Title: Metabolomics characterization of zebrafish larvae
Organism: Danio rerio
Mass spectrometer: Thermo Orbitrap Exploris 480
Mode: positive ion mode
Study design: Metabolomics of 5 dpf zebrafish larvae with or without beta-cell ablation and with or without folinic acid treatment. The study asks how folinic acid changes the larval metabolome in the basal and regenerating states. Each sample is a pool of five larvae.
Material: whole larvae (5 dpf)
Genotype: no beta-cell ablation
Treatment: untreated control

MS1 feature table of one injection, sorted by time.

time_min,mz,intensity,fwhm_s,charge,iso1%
7.76,213.124,5.5e5,6,-,-
7.76,361.183,5.5e5,5,1,15
7.76,256.150,2.7e5,5,-,-
7.76,196.073,1.5e5,8,-,-
7.76,418.230,1.5e5,5,-,-
7.76,304.032,9.1e4,8,-,-
7.76,204.098,8.5e4,5,-,-
7.77,87.055,4.1e5,3,-,-
7.77,267.070,1.9e5,8,-,-
7.77,171.113,8.2e4,5,-,-
7.77,150.076,8.0e4,7,-,-
7.77,120.102,7.9e4,14,-,-
7.78,259.085,2.4e5,8,-,-
7.78,377.203,2.0e5,5,-,-
7.78,102.091,1.6e5,17,-,-
7.78,586.320,1.2e5,5,1,39
7.78,371.113,9.9e4,7,-,-
7.78,83.060,8.8e4,37,-,-
7.79,139.068,6.9e5,8,-,-
7.79,88.039,5.1e5,5,-,-
7.79,432.122,4.3e5,5,1,28
7.79,277.109,2.4e5,6,-,-
7.79,389.215,2.1e5,5,1,19
7.79,110.057,1.9e5,5,-,-
7.79,163.071,1.6e5,5,-,-
7.79,147.070,1.1e5,5,-,-
7.79,116.034,1.1e5,6,-,-
7.79,273.149,7.7e4,4,-,-
7.80,333.177,3.9e5,5,1,14
7.80,441.155,3.2e5,5,1,29
7.80,262.051,2.9e5,13,-,-
7.80,185.114,2.2e5,5,-,-
7.80,260.102,1.6e5,6,-,-
7.80,285.176,1.4e5,7,-,-
7.80,391.194,9.9e4,5,-,-
7.80,298.097,8.8e4,6,-,-
7.80,167.090,7.5e4,7,-,-
7.82,344.134,8.0e5,5,1,19
7.82,242.135,7.0e5,5,-,-
7.82,173.092,2.2e5,8,-,-
7.82,241.131,1.2e5,5,-,-
7.82,124.087,1.2e5,2,-,-
7.82,172.152,1.1e5,98,-,-
7.82,202.065,9.8e4,9,-,-
7.83,98.071,2.0e5,3,-,-
7.83,227.114,1.2e5,5,-,-
7.84,198.087,7.1e5,19,1,7
7.84,192.123,2.2e5,23,-,-
7.84,190.082,1.6e5,4,-,-
7.84,159.088,1.4e5,6,-,-
7.84,101.017,1.3e5,13,-,-
7.84,386.113,1.3e5,6,-,-
7.85,264.119,6.5e5,5,1,10
7.85,282.156,2.4e5,6,1,12
7.85,268.104,1.8e5,29,-,-
7.85,152.057,1.4e5,38,-,-
7.85,199.001,9.8e4,95,-,-
7.85,384.129,8.9e4,9,-,-
7.86,363.188,2.9e5,5,1,15
7.86,166.072,9.5e4,18,-,-
7.86,360.221,8.5e4,6,-,-
7.86,264.090,8.1e4,8,-,-
7.88,98.071,4.9e5,3,-,-
7.88,124.087,2.6e5,3,-,-
7.88,149.018,1.3e5,14,-,-
7.88,174.087,8.3e4,18,-,-
7.90,266.123,4.5e5,6,1,10
7.90,253.130,1.9e5,16,-,-
7.90,475.177,1.5e5,4,-,-
7.90,460.240,1.5e5,5,1,25
7.90,145.050,9.9e4,5,-,-
7.90,448.166,9.5e4,5,-,-
7.91,343.124,6.6e5,5,1,12
7.91,81.045,6.1e5,8,-,-
7.91,365.105,6.0e5,5,1,16
7.91,381.080,2.8e5,5,1,16
7.91,310.176,2.5e5,6,1,16
7.91,85.028,1.7e5,5,-,-
7.91,163.060,9.4e4,5,-,-
7.91,302.135,8.9e4,5,-,-
7.91,97.028,8.5e4,5,-,-
7.91,248.113,8.0e4,6,-,-
7.92,367.066,6.9e5,21,1,15
7.92,108.056,4.6e5,5,-,-
7.92,325.113,2.7e5,5,1,15
7.92,286.140,1.7e5,8,1,13
7.92,303.031,1.3e5,7,-,-
7.92,388.181,9.6e4,5,-,-
7.93,112.051,1.0e5,21,-,-
7.93,246.206,9.7e4,20,-,-
7.93,244.140,8.9e4,6,-,-
7.93,216.134,7.7e4,5,-,-
7.94,170.092,6.6e5,11,1,7
7.94,274.013,2.8e5,55,1,11
7.94,165.088,1.8e5,14,-,-
7.94,393.250,1.5e5,5,-,-
7.94,270.648,7.6e4,3,-,-
7.94,361.183,7.5e4,7,-,-
7.95,81.045,5.6e5,38,1,6
7.95,359.193,4.4e5,6,1,16
7.95,387.199,7.9e4,5,-,-
7.96,108.056,5.1e5,8,-,-
7.96,364.703,4.9e5,6,2,43
7.96,320.184,4.9e5,5,-,-
7.96,304.162,4.8e5,5,1,14
7.96,104.107,2.0e5,2,-,-
7.96,408.232,1.8e5,6,-,-
7.96,351.176,1.8e5,5,1,17
7.96,252.109,1.4e5,18,1,14
7.96,294.181,1.2e5,5,-,-
7.96,280.128,1.2e5,5,-,-
7.96,319.180,1.0e5,4,-,-
7.96,122.081,9.8e4,17,-,-
7.98,114.066,6.7e5,7,-,-
7.98,157.074,3.8e5,21,1,6
7.98,338.145,2.2e5,5,1,15
7.98,371.187,1.6e5,6,-,-
7.98,377.146,1.3e5,6,-,-
7.98,270.100,8.2e4,5,-,-
7.98,126.066,7.9e4,13,-,-
7.99,280.139,2.3e5,6,1,14
7.99,97.040,1.1e5,323,-,-
8.00,85.076,5.4e5,16,1,6
8.00,290.184,4.5e5,5,-,-
8.00,103.087,1.7e5,3,-,-
8.00,99.055,1.2e5,17,-,-
8.00,289.180,9.4e4,6,-,-
8.00,130.098,8.2e4,17,-,-
8.01,340.198,2.6e5,6,1,15
8.03,272.018,6.7e5,72,-,-
8.03,82.052,1.6e5,5,-,-
8.05,305.229,1.4e5,5,-,-
8.05,284.122,9.4e4,8,-,-
8.05,275.164,8.2e4,6,-,-
8.07,229.058,8.6e4,7,-,-
8.08,104.102,1.8e5,8,-,-
8.08,105.104,9.5e4,4,-,-
8.09,104.101,9.2e4,10,-,-
8.10,124.087,6.8e5,4,-,-
8.10,230.158,1.4e5,6,-,-
8.11,114.066,6.2e5,28,-,-
8.11,260.197,4.2e5,16,1,14
8.11,385.726,1.8e5,8,2,48
8.11,529.987,7.7e4,36,-,-
8.13,241.130,3.8e5,5,1,16
8.13,129.102,8.5e4,14,-,-
8.14,105.104,1.4e5,4,-,-
8.15,540.263,1.7e5,6,-,-
8.15,179.093,9.5e4,6,-,-
8.16,276.192,1.6e5,6,-,-
8.16,261.156,8.3e4,6,-,-
8.17,116.107,5.5e5,6,-,-
8.18,205.118,8.3e4,6,-,-
8.20,148.133,1.0e5,15,-,-
8.20,290.183,8.4e4,8,-,-
8.21,246.108,7.8e5,6,-,-
8.21,116.107,6.5e5,9,1,8
8.21,269.093,3.9e5,8,-,-
8.21,104.103,2.8e5,11,-,-
8.21,249.107,2.0e5,7,-,-
8.21,237.090,1.6e5,7,1,13
8.21,82.052,1.5e5,8,-,-
8.21,105.104,1.1e5,8,-,-
8.21,261.031,8.7e4,6,-,-
8.22,245.057,3.8e5,8,1,8
8.22,239.150,2.7e5,8,1,10
8.22,245.105,1.5e5,6,-,-
8.22,238.076,1.0e5,7,-,-
8.23,116.107,6.9e5,2,1,7
8.23,198.113,1.3e5,7,-,-
8.23,182.110,1.0e5,6,-,-
8.23,182.097,7.4e4,8,-,-
8.24,222.102,5.0e5,8,-,-
8.24,156.069,1.7e5,13,-,-
8.24,199.123,1.4e5,6,-,-
8.24,135.088,7.7e4,7,-,-
8.25,368.064,2.1e5,8,-,-
8.25,484.277,8.5e4,6,-,-
8.27,242.642,2.4e5,6,2,23
8.27,248.160,7.6e4,6,-,-
8.28,274.187,6.3e5,6,1,12
8.28,290.210,1.1e5,6,-,-
8.31,156.070,1.7e5,13,-,-
8.31,279.157,8.7e4,15,-,-
8.31,175.119,7.6e4,47,-,-
8.32,178.059,3.7e5,62,-,-
8.32,90.091,1.8e5,20,-,-
8.34,105.110,5.1e5,5,-,-
8.35,262.151,3.0e5,6,1,10
8.35,428.262,2.4e5,6,1,25
8.35,708.337,1.2e5,5,-,-
8.36,120.102,5.3e5,2,-,-
8.36,401.106,1.3e5,8,1,23
8.36,156.070,1.2e5,4,-,-
8.36,234.145,1.1e5,6,-,-
8.36,214.634,1.0e5,6,-,-
8.39,275.172,7.4e4,6,-,-
8.42,177.135,7.1e5,3,1,6
8.42,154.074,2.7e5,3,-,-
8.42,148.060,2.1e5,3,-,-
